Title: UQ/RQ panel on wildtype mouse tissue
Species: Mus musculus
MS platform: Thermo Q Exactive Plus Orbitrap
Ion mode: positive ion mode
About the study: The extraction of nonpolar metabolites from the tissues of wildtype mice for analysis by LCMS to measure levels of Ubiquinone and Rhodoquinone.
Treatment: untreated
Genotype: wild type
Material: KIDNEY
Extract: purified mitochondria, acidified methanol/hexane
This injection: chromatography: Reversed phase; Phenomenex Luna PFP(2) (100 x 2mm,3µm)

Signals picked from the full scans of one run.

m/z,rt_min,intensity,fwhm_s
868.481,10.73,4.2e4,2
914.597,10.73,4.1e4,2
772.596,10.74,6.1e4,1
857.586,10.74,4.2e4,1
908.491,10.74,3.3e4,2
858.491,10.74,9.8e4,1
879.586,10.74,4.2e4,4
861.540,10.75,6.7e4,8
875.732,10.75,3.9e4,16
606.547,10.75,3.7e4,2
870.561,10.75,3.3e4,5
824.460,10.75,3.5e4,7
863.572,10.75,3.9e4,1
858.520,10.76,1.1e5,3
773.543,10.76,4.2e4,4
772.579,10.76,7.2e4,2
965.484,10.76,5.6e4,10
908.651,10.76,3.8e4,1
798.529,10.76,5.7e4,2
879.590,10.76,4.9e4,13
894.529,10.77,3.2e4,1
797.580,10.77,7.7e4,1
854.581,10.77,4.6e4,4
848.615,10.77,3.8e4,3
857.587,10.77,3.4e4,3
890.605,10.78,7.8e4,37
854.572,10.78,3.9e4,1
914.595,10.78,3.9e4,2
832.252,10.78,4.4e4,4
772.549,10.78,6.8e4,1
831.576,10.78,5.3e4,8
859.526,10.79,1.2e5,5
832.243,10.79,4.3e4,2
833.713,10.79,4.2e4,51
869.579,10.79,3.6e4,2
773.597,10.79,3.3e4,1
927.538,10.80,3.7e4,2
965.482,10.80,5.7e4,2
879.578,10.80,4.6e4,2
926.546,10.80,4.3e4,6
708.497,10.80,3.5e4,8
817.736,10.80,8.6e4,3
858.493,10.80,1.0e5,2
797.602,10.80,6.9e4,2
611.185,10.80,4.6e4,66
881.621,10.81,4.3e4,3
613.520,10.81,3.6e4,14
914.594,10.82,3.7e4,2
831.572,10.82,5.4e4,5
722.507,10.82,3.2e4,14
852.561,10.83,5.1e4,10
797.578,10.83,7.4e4,2
771.599,10.83,3.7e4,1
871.564,10.83,3.2e4,11
881.597,10.83,3.8e4,1
854.583,10.83,4.5e4,6
908.627,10.83,3.9e4,4
850.495,10.83,6.1e4,2
868.455,10.83,4.1e4,5
773.536,10.84,3.4e4,1
798.535,10.84,5.4e4,2
773.543,10.84,3.7e4,3
606.549,10.85,4.5e4,23
881.621,10.85,4.1e4,3
846.557,10.85,3.9e4,10
826.570,10.85,4.4e4,8
914.579,10.85,3.3e4,3
702.545,10.86,4.1e4,18
856.603,10.86,7.4e4,11
862.611,10.87,3.3e4,1
886.545,10.87,7.5e4,47
863.566,10.87,6.0e4,29
846.563,10.88,3.4e4,1
862.543,10.88,3.7e4,1
931.598,10.88,3.6e4,1
758.468,10.88,6.3e4,1
874.497,10.88,4.4e4,1
817.735,10.89,8.5e4,12
899.737,10.89,4.8e4,25
846.551,10.89,4.0e4,2
881.600,10.89,3.9e4,2
824.609,10.89,3.5e4,22
881.618,10.90,3.8e4,1
772.592,10.90,6.5e4,2
832.249,10.90,4.6e4,7
831.566,10.90,4.6e4,1
771.593,10.90,4.0e4,9
940.455,10.90,3.2e4,1
854.574,10.90,4.5e4,5
926.546,10.90,4.0e4,2
940.477,10.91,3.3e4,6
798.548,10.91,4.5e4,1
773.531,10.91,3.7e4,2
861.537,10.91,6.9e4,6
914.598,10.91,4.1e4,7
935.539,10.92,3.8e4,10
892.506,10.92,8.6e4,14
927.750,10.92,5.5e4,2
965.486,10.92,5.4e4,15
926.530,10.92,4.3e4,2
846.566,10.92,3.6e4,3
935.544,10.93,4.0e4,8
875.474,10.93,3.8e4,2
881.600,10.93,3.2e4,2
882.477,10.93,7.4e4,35
908.476,10.93,4.0e4,2
890.454,10.93,3.7e4,4
842.471,10.94,3.2e4,6
798.580,10.94,4.3e4,3
940.460,10.94,3.7e4,3
858.494,10.94,1.0e5,2
852.571,10.94,5.5e4,2
893.508,10.94,5.5e4,2
874.471,10.95,5.9e4,6
926.549,10.95,4.3e4,1
908.500,10.95,3.6e4,1
844.496,10.95,3.4e4,1
894.514,10.95,6.1e4,3
897.510,10.95,3.9e4,2
968.495,10.95,4.4e4,5
897.501,10.95,3.2e4,3
822.604,10.96,6.2e4,2
874.717,10.96,5.2e4,2
822.446,10.96,8.6e4,3
936.538,10.96,3.4e4,3
860.509,10.96,1.0e5,33
870.447,10.96,6.7e4,3
830.563,10.96,7.3e4,1
864.477,10.96,3.6e4,1
967.484,10.97,6.6e4,9
868.455,10.97,1.2e5,9
832.247,10.97,4.3e4,10
939.453,10.97,4.7e4,6
852.568,10.97,4.5e4,1
969.480,10.97,4.3e4,1
870.471,10.97,5.9e4,4
926.540,10.97,4.2e4,2
858.515,10.98,9.1e4,3
894.498,10.98,7.4e4,2
758.467,10.98,7.0e4,4
822.616,10.98,6.0e4,5
823.442,10.98,5.5e4,3
869.448,10.98,6.9e4,1
875.485,10.98,3.4e4,3
844.480,10.98,3.3e4,4
824.462,10.98,7.6e4,8
854.597,10.98,3.5e4,1
830.452,10.98,3.3e4,4
822.456,10.98,8.6e4,1
896.505,10.98,5.6e4,4
872.706,10.98,4.4e4,1
947.491,10.98,4.2e4,6
846.474,10.98,3.2e4,2
862.493,10.99,6.5e4,5
968.489,10.99,4.4e4,8
780.448,10.99,3.5e4,5
823.462,10.99,5.4e4,2
908.626,10.99,3.3e4,8
894.509,10.99,6.8e4,1
825.446,10.99,4.0e4,1
949.515,10.99,4.2e4,10
822.444,11.00,7.8e4,4
945.486,11.00,1.0e5,9
797.602,11.00,6.7e4,6
869.474,11.00,6.6e4,1
848.471,11.00,3.8e4,22
949.503,11.00,3.8e4,1
944.487,11.00,9.8e4,12
852.555,11.00,4.1e4,1
940.452,11.00,3.6e4,2
896.491,11.01,4.4e4,1
914.579,11.01,3.2e4,3
908.500,11.01,4.3e4,4
825.466,11.01,3.6e4,5
758.467,11.01,6.3e4,2
870.470,11.01,5.5e4,2
869.448,11.02,7.0e4,1
852.566,11.02,4.0e4,1
969.494,11.02,3.6e4,2
792.287,11.02,3.3e4,20
939.443,11.02,3.3e4,1
770.580,11.02,9.3e4,6
702.550,11.02,3.3e4,1
914.596,11.02,3.5e4,1
858.517,11.02,8.9e4,1
881.598,11.02,3.6e4,3
875.502,11.02,3.4e4,3
896.505,11.03,4.8e4,5
772.550,11.03,6.1e4,1
875.728,11.03,3.6e4,16
927.751,11.03,5.6e4,7
823.444,11.03,4.1e4,1
861.530,11.04,6.9e4,6
874.472,11.04,4.2e4,2
946.489,11.04,4.0e4,1
797.600,11.05,6.7e4,4
831.567,11.05,4.5e4,9
886.533,11.05,6.2e4,2
823.441,11.05,3.9e4,2
770.570,11.06,9.7e4,3
